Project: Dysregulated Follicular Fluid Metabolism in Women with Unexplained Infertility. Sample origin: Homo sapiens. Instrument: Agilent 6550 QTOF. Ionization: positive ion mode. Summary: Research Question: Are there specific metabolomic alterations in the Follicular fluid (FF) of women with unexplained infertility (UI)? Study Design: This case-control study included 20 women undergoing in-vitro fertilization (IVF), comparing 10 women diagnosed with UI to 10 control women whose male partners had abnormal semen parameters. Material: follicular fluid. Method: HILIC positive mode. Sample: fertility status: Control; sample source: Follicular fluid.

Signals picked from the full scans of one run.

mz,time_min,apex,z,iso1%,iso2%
339.157,17.43,2.0e3,-,-,-
780.437,17.43,2.0e3,-,-,-
268.155,17.43,2.0e3,-,-,-
782.435,17.43,1.9e3,-,-,-
417.171,17.43,1.8e3,-,-,-
119.014,17.43,1.8e3,-,-,-
343.129,17.43,1.8e3,-,-,-
784.431,17.43,1.8e3,-,-,-
764.669,17.43,1.8e3,-,-,-
337.212,17.43,1.7e3,-,-,-
415.101,17.43,1.5e3,-,-,-
192.075,17.43,1.4e3,-,-,-
766.683,17.48,5.0e3,1,54,-
360.157,17.48,4.2e3,-,-,-
435.223,17.48,4.2e3,-,-,-
243.111,17.48,2.4e3,-,-,-
462.103,17.48,2.4e3,-,-,-
738.652,17.48,2.2e3,-,-,-
675.170,17.48,2.2e3,-,-,-
372.161,17.48,1.7e3,-,-,-
393.116,17.48,1.6e3,-,-,-
260.093,17.48,1.5e3,-,-,-
361.091,17.56,8.4e3,1,24,-
806.715,17.56,7.3e3,1,53,-
792.699,17.56,6.5e3,1,55,-
780.699,17.56,6.1e3,1,52,-
419.083,17.56,5.3e3,-,-,-
901.717,17.56,4.5e3,1,67,-
463.100,17.56,4.4e3,-,-,-
740.668,17.56,4.2e3,-,-,-
832.730,17.56,3.6e3,-,-,-
818.714,17.56,3.5e3,-,-,-
754.685,17.56,3.3e3,-,-,-
870.733,17.56,3.2e3,-,-,-
727.397,17.56,2.1e3,-,-,-
979.582,17.56,2.1e3,-,-,-
782.714,17.61,8.9e3,1,47,-
768.699,17.61,7.9e3,1,46,-
846.746,17.61,6.8e3,1,56,-
903.730,17.61,6.6e3,1,61,-
853.718,17.61,3.5e3,1,63,-
860.760,17.61,3.4e3,-,-,-
523.467,17.61,2.9e3,-,-,-
549.482,17.61,2.9e3,-,-,-
813.684,17.61,2.7e3,-,-,-
912.787,17.61,2.6e3,-,-,-
157.095,17.61,1.9e3,-,-,-
256.099,17.61,1.5e3,-,-,-
862.777,17.70,6.9e3,1,61,-
881.746,17.70,5.2e3,1,56,-
905.747,17.70,5.1e3,1,59,-
551.497,17.70,4.6e3,-,-,-
855.732,17.70,4.4e3,1,55,-
577.513,17.70,4.4e3,-,-,-
879.733,17.70,4.3e3,-,-,-
847.489,17.70,3.9e3,1,49,-
229.095,17.70,3.1e3,-,-,-
603.528,17.70,3.0e3,-,-,-
246.077,17.70,2.9e3,-,-,-
109.051,17.70,2.9e3,-,-,-
575.496,17.70,2.5e3,-,-,-
360.094,17.70,2.5e3,-,-,-
601.514,17.70,2.4e3,-,-,-
537.484,17.70,2.3e3,-,-,-
829.714,17.70,2.1e3,-,-,-
207.121,17.70,1.9e3,-,-,-
416.210,17.70,1.6e3,-,-,-
110.035,17.70,1.5e3,-,-,-
838.775,17.75,7.3e3,1,44,-
864.791,17.75,5.9e3,-,-,-
907.763,17.75,4.5e3,1,52,-
890.806,17.75,3.6e3,-,-,-
866.801,17.75,2.4e3,-,-,-
336.321,17.75,2.3e3,-,-,-
433.098,17.75,2.2e3,-,-,-
918.827,17.75,1.8e3,-,-,-
553.288,17.84,5.4e3,2,61,-
892.817,17.84,2.5e3,-,-,-
532.432,17.84,1.9e3,-,-,-
313.035,17.84,1.3e3,-,-,-
863.486,17.84,1.3e3,-,-,-
552.286,17.89,6.1e3,2,74,-
726.458,17.89,4.1e3,1,49,-
681.413,17.89,3.5e3,1,54,-
202.104,17.89,2.3e3,-,-,-
608.265,17.89,2.2e3,-,-,-
411.107,17.89,2.0e3,-,-,-
544.451,17.89,1.9e3,-,-,-
408.364,17.89,1.7e3,-,-,-
607.385,17.89,1.4e3,-,-,-
546.396,17.89,1.4e3,-,-,-
217.087,17.99,4.5e3,-,-,-
801.138,17.99,2.6e3,-,-,-
161.043,17.99,2.5e3,-,-,-
119.014,17.99,1.7e3,-,-,-
520.328,17.99,1.5e3,-,-,-
572.481,17.99,1.5e3,-,-,-
601.465,17.99,1.3e3,-,-,-
280.260,17.99,1.3e3,-,-,-
335.097,18.05,3.0e3,-,-,-
607.259,18.05,2.8e3,-,-,-
708.691,18.05,1.7e3,-,-,-
383.314,18.05,1.5e3,-,-,-
327.198,18.05,1.3e3,-,-,-
432.234,18.05,1.2e3,-,-,-
778.546,18.13,5.7e3,-,-,-
178.059,18.13,2.1e3,-,-,-
600.512,18.13,2.1e3,-,-,-
108.043,18.13,2.0e3,-,-,-
439.376,18.13,1.6e3,-,-,-
280.190,18.13,1.3e3,-,-,-
258.276,18.13,1.2e3,-,-,-
313.271,18.13,1.2e3,-,-,-
135.077,18.19,1.6e3,-,-,-
331.125,18.19,1.5e3,-,-,-
330.333,18.19,1.5e3,-,-,-
546.481,18.29,1.6e3,-,-,-
536.160,18.29,1.4e3,-,-,-
228.266,18.29,1.4e3,-,-,-
290.120,18.29,1.3e3,-,-,-
245.097,18.34,1.5e3,-,-,-
264.098,18.34,1.4e3,-,-,-
398.198,18.34,1.2e3,-,-,-
133.030,18.43,2.3e3,-,-,-
321.161,18.43,2.3e3,-,-,-
281.140,18.43,1.8e3,-,-,-
192.074,18.43,1.6e3,-,-,-
227.172,18.43,1.6e3,-,-,-
337.211,18.43,1.5e3,-,-,-
151.093,18.43,1.4e3,-,-,-
160.130,18.43,1.3e3,-,-,-
572.475,18.43,1.3e3,-,-,-
120.080,18.43,1.2e3,-,-,-
186.122,18.43,1.1e3,-,-,-
276.103,18.48,3.9e3,-,-,-
251.115,18.48,3.0e3,-,-,-
233.162,18.48,1.7e3,-,-,-
264.104,18.48,1.6e3,-,-,-
130.063,18.48,1.5e3,-,-,-
248.069,18.48,1.5e3,-,-,-
392.200,18.48,1.2e3,-,-,-
379.198,18.48,1.2e3,-,-,-
478.230,18.48,1.1e3,-,-,-
176.089,18.48,1.1e3,-,-,-
324.155,18.58,1.7e3,-,-,-
492.245,18.58,1.7e3,-,-,-
760.575,18.58,1.5e3,-,-,-
634.447,18.58,1.5e3,-,-,-
480.244,18.58,1.5e3,-,-,-
241.126,18.58,1.3e3,-,-,-
732.540,18.58,1.2e3,-,-,-
530.306,18.64,1.9e3,-,-,-
395.228,18.64,1.8e3,-,-,-
557.439,18.64,1.3e3,-,-,-
380.216,18.64,1.3e3,-,-,-
169.094,18.64,1.2e3,-,-,-
338.162,18.64,1.2e3,-,-,-
120.061,18.64,1.2e3,-,-,-
490.263,18.64,1.1e3,-,-,-
171.183,18.72,1.5e3,-,-,-
816.634,18.72,1.5e3,-,-,-
481.257,18.72,1.4e3,-,-,-
607.386,18.72,1.4e3,-,-,-
800.609,18.78,1.8e3,-,-,-
622.999,18.78,1.7e3,-,-,-
258.276,18.78,1.5e3,-,-,-
205.086,18.78,1.4e3,-,-,-
321.179,18.78,1.4e3,-,-,-
252.119,18.78,1.3e3,-,-,-
431.190,18.78,1.3e3,-,-,-
245.199,18.78,1.2e3,-,-,-
238.062,18.90,1.5e3,-,-,-
468.244,18.90,1.5e3,-,-,-
184.108,18.90,1.5e3,-,-,-
305.299,18.90,1.3e3,-,-,-
563.044,18.96,2.1e3,-,-,-
659.507,18.96,1.6e3,-,-,-
231.141,18.96,1.6e3,-,-,-
273.163,18.96,1.4e3,-,-,-
291.086,18.96,1.3e3,-,-,-
367.168,18.96,1.2e3,-,-,-
814.625,19.05,3.0e3,-,-,-
264.101,19.05,1.5e3,-,-,-
276.089,19.10,4.9e3,-,-,-
310.145,19.10,1.7e3,-,-,-
424.224,19.10,1.5e3,-,-,-
786.593,19.17,2.1e3,-,-,-
447.128,19.17,1.6e3,-,-,-
244.261,19.17,1.3e3,-,-,-
322.169,19.17,1.3e3,-,-,-
310.164,19.17,1.3e3,-,-,-
138.099,19.17,1.2e3,-,-,-
708.691,19.17,1.2e3,-,-,-
780.552,19.17,1.1e3,-,-,-
678.477,19.17,1.1e3,-,-,-
478.229,19.23,1.1e3,-,-,-
402.163,19.33,1.4e3,-,-,-
283.172,19.33,1.4e3,-,-,-
524.849,19.39,2.0e3,-,-,-
764.613,19.39,1.4e3,-,-,-
